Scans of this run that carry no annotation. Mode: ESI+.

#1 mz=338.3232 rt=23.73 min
MEDIUM (10–50 %) at m/z 71.0857 / 81.0686 / 85.1005 / 95.0847 / 97.0638 / 100.0768 / 107.0849 / 109.0997 / 111.0806 / 111.1154 / 114.0897 / 121.1000 / 125.0943 / 128.1060 / 135.1154.
TALL (> 50 %) at m/z 69.0689 / 83.0852 / 97.1001.

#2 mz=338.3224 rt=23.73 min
MEDIUM (10–50 %) at m/z 71.0849 / 81.0698 / 85.1010 / 93.0692 / 97.0630 / 100.0751 / 109.1002 / 111.1147 / 114.0896 / 121.1028 / 123.1153 / 128.1063 / 135.1166 / 149.1322.
TALL (> 50 %) at m/z 69.0692 / 83.0851 / 95.0848 / 97.1009.

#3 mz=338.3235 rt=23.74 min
MEDIUM (10–50 %) at m/z 67.0540 / 71.0860 / 81.0702 / 85.1020 / 95.0851 / 97.0638 / 100.0744 / 107.0850 / 109.1011 / 111.1162 / 114.0911 / 121.0995 / 125.0944 / 135.1159 / 139.1093.
TALL (> 50 %) at m/z 69.0695 / 83.0852 / 97.1010.

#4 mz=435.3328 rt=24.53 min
SHORT (≤ 10 %) at m/z 93.0720 / 108.0893 / 151.1062.
MEDIUM (10–50 %) at m/z 107.0857 / 133.0999 / 135.1192 / 161.0931 / 180.1155.
TALL (> 50 %) at m/z 179.1031.

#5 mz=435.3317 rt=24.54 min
SHORT (≤ 10 %) at m/z 119.1144 / 135.1133 / 180.1087 / 376.2587.
MEDIUM (10–50 %) at m/z 93.0693 / 107.0850 / 133.0988 / 161.0942.
TALL (> 50 %) at m/z 179.1035.

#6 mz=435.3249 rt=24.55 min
SHORT (≤ 10 %) at m/z 93.0705 / 95.0942 / 121.0622 / 135.1166 / 376.2758.
MEDIUM (10–50 %) at m/z 107.0868 / 133.1030 / 161.0910 / 180.1152.
TALL (> 50 %) at m/z 179.1054.

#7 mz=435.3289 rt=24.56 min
SHORT (≤ 10 %) at m/z 93.0711 / 121.0646 / 123.0415 / 135.1208.
MEDIUM (10–50 %) at m/z 107.0860 / 133.1011 / 161.0911 / 180.1046.
TALL (> 50 %) at m/z 179.1059.

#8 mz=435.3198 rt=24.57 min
SHORT (≤ 10 %) at m/z 121.0625 / 133.1322 / 137.0917 / 151.1081 / 162.0941 / 197.1107 / 376.2526.
MEDIUM (10–50 %) at m/z 68.0113 / 93.0733 / 107.0821 / 133.1001 / 135.1147 / 161.0954 / 180.1150.
TALL (> 50 %) at m/z 179.1073.

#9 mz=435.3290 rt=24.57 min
SHORT (≤ 10 %) at m/z 91.0544 / 93.0711 / 105.0701 / 118.0714 / 121.0690 / 162.1151.
MEDIUM (10–50 %) at m/z 107.0869 / 133.1013 / 135.1170 / 161.0919 / 180.1142 / 197.1252.
TALL (> 50 %) at m/z 179.1082.

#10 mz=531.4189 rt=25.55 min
MEDIUM (10–50 %) at m/z 531.5811.
TALL (> 50 %) at m/z 531.4365.

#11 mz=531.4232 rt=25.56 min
TALL (> 50 %) at m/z 368.0872.

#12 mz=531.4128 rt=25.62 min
TALL (> 50 %) at m/z 243.0743.

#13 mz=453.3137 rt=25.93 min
MEDIUM (10–50 %) at m/z 188.0408.
TALL (> 50 %) at m/z 187.0383.

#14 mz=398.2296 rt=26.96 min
MEDIUM (10–50 %) at m/z 398.3774.
TALL (> 50 %) at m/z 398.2392.

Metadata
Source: Eremophila conglomerata
Acquired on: micrOTOF-Q II
Study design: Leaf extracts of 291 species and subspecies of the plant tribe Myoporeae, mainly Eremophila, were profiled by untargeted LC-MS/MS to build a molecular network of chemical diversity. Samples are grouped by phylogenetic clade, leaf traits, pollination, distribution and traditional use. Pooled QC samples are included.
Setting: eremean
Phylogenetic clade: h12
Material: leaf extract
Project: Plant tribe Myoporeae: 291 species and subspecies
